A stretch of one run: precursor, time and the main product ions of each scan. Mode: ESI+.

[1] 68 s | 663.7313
551.257 (Intensität 100.0); 607.299 (Intensität 85.2); 552.227 (Intensität 35.9); 495.243 (Intensität 28.1); 608.308 (Intensität 23.6); 496.237 (Intensität 21.9); 553.218 (Intensität 9.3); 639.702 (Intensität 6.5); 607.530 (Intensität 5.7); 607.912 (Intensität 5.7); 631.898 (Intensität 5.1); 644.155 (Intensität 4.4); 336.204 (Intensität 4.3); 644.930 (Intensität 4.0); 646.576 (Intensität 3.8); 602.004 (Intensität 3.7); 648.416 (Intensität 3.7); 624.422 (Intensität 3.6); 602.551 (Intensität 3.4); 618.662 (Intensität 3.3); 641.272 (Intensität 3.2); 526.928 (Intensität 3.1)

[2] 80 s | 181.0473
139.087 (Intensität 100.0); 163.019 (Intensität 44.5); 135.067 (Intensität 9.7); 109.042 (Intensität 8.1); 161.099 (Intensität 5.9); 160.929 (Intensität 5.1); 133.115 (Intensität 3.7); 121.147 (Intensität 3.5); 137.923 (Intensität 3.0); 122.079 (Intensität 3.0); 139.898 (Intensität 2.4); 145.085 (Intensität 2.3)

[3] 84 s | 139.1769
118.922 (Intensität 100.0)

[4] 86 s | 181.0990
139.075 (Intensität 100.0); 163.012 (Intensität 42.7); 135.148 (Intensität 12.9); 109.107 (Intensität 8.9); 160.874 (Intensität 7.1); 103.084 (Intensität 5.0); 164.020 (Intensität 4.5); 121.084 (Intensität 3.7); 161.835 (Intensität 2.0)

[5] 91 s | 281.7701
180.035 (Intensität 100.0); 247.223 (Intensität 24.3); 265.236 (Intensität 20.3); 263.206 (Intensität 15.3); 182.039 (Intensität 10.8); 149.136 (Intensität 7.5); 181.063 (Intensität 7.3); 147.081 (Intensität 7.3); 135.156 (Intensität 6.6); 248.057 (Intensität 6.3); 153.067 (Intensität 6.3); 163.127 (Intensität 5.1); 226.127 (Intensität 4.8); 245.156 (Intensität 3.8); 264.240 (Intensität 3.5); 150.061 (Intensität 3.2); 123.096 (Intensität 3.1); 165.047 (Intensität 3.1); 252.151 (Intensität 3.0); 177.202 (Intensität 3.0); 185.019 (Intensität 3.0); 120.061 (Intensität 2.9)

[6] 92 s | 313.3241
297.070 (Intensität 100.0); 296.113 (Intensität 85.0); 257.161 (Intensität 81.1); 295.273 (Intensität 50.6); 284.114 (Intensität 44.7); 294.251 (Intensität 40.2); 285.897 (Intensität 39.8); 237.122 (Intensität 38.9); 109.086 (Intensität 38.8); 191.115 (Intensität 33.4); 267.953 (Intensität 32.9); 163.066 (Intensität 31.6); 294.089 (Intensität 30.9); 276.886 (Intensität 30.1); 284.987 (Intensität 29.3); 199.021 (Intensität 28.9); 125.086 (Intensität 28.8); 121.050 (Intensität 28.6); 253.063 (Intensität 27.0); 255.928 (Intensität 26.7); 285.349 (Intensität 26.0); 268.246 (Intensität 25.8)

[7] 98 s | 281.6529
180.049 (Intensität 100.0); 247.253 (Intensität 26.0); 265.216 (Intensität 18.0); 263.213 (Intensität 14.2); 153.078 (Intensität 11.9); 182.055 (Intensität 9.6); 147.161 (Intensität 7.0); 147.998 (Intensität 4.8); 135.105 (Intensität 4.6); 149.150 (Intensität 4.6); 245.163 (Intensität 4.4); 181.132 (Intensität 4.4); 177.086 (Intensität 4.1); 163.174 (Intensität 3.8); 262.088 (Intensität 3.7); 252.224 (Intensität 3.7); 123.120 (Intensität 3.6); 153.998 (Intensität 3.1); 184.037 (Intensität 3.1); 264.066 (Intensität 3.0); 170.115 (Intensität 2.9); 137.144 (Intensität 2.8)

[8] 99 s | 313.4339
296.276 (Intensität 100.0); 297.127 (Intensität 65.6); 109.120 (Intensität 60.3); 239.152 (Intensität 54.6); 295.003 (Intensität 53.9); 294.077 (Intensität 41.2); 115.084 (Intensität 40.1); 257.236 (Intensität 34.7); 277.181 (Intensität 32.1); 295.203 (Intensität 31.3); 269.710 (Intensität 29.1); 282.322 (Intensität 25.6); 253.024 (Intensität 22.3); 203.961 (Intensität 20.6); 282.865 (Intensität 19.1); 303.139 (Intensität 19.0); 221.237 (Intensität 18.9); 311.867 (Intensität 18.7); 137.110 (Intensität 18.6); 139.084 (Intensität 17.0); 228.180 (Intensität 16.9); 279.187 (Intensität 16.8)

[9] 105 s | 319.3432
301.087 (Intensität 100.0); 211.030 (Intensität 32.9); 283.096 (Intensität 26.9); 300.134 (Intensität 16.5); 264.985 (Intensität 13.6); 302.168 (Intensität 12.2); 299.341 (Intensität 9.1); 255.194 (Intensität 8.7); 231.034 (Intensität 8.3); 247.090 (Intensität 8.2); 169.030 (Intensität 8.0); 284.091 (Intensität 7.1); 290.147 (Intensität 7.0); 266.991 (Intensität 6.5); 301.835 (Intensität 6.0); 233.080 (Intensität 5.8); 257.199 (Intensität 5.4); 110.116 (Intensität 5.2); 235.145 (Intensität 5.0); 275.267 (Intensität 4.6); 253.260 (Intensität 4.6); 234.207 (Intensität 4.3)

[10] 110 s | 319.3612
301.081 (Intensität 100.0); 211.058 (Intensität 26.8); 283.073 (Intensität 24.0); 302.124 (Intensität 10.5); 265.057 (Intensität 9.6); 289.993 (Intensität 8.7); 241.011 (Intensität 8.6); 257.097 (Intensität 6.2); 162.046 (Intensität 5.7); 266.989 (Intensität 5.2); 231.018 (Intensität 5.1); 299.978 (Intensität 5.1); 300.277 (Intensität 4.9); 299.218 (Intensität 4.7); 284.204 (Intensität 4.3); 151.086 (Intensität 4.0); 284.013 (Intensität 3.9); 209.147 (Intensität 3.5); 181.046 (Intensität 3.4); 249.066 (Intensität 2.6); 212.052 (Intensität 2.5); 218.206 (Intensität 2.4)

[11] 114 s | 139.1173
120.021 (Intensität 100.0); 118.960 (Intensität 68.9); 120.770 (Intensität 36.5); 136.925 (Intensität 12.9)

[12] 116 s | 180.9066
163.053 (Intensität 100.0); 139.039 (Intensität 67.4); 161.098 (Intensität 27.5); 117.108 (Intensität 17.9); 155.834 (Intensität 11.1); 123.147 (Intensität 8.6); 168.022 (Intensität 8.6); 140.053 (Intensität 7.4); 165.021 (Intensität 5.0); 166.928 (Intensität 3.5)

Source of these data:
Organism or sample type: Fungi
Acquired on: amaZon X
Preparation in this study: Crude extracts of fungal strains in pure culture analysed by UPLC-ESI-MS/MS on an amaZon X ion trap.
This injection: method: UPLC-ESI-MS/MS, amaZon X; material: crude extract of pure fungal culture; setting: root endosphere isolate
Project: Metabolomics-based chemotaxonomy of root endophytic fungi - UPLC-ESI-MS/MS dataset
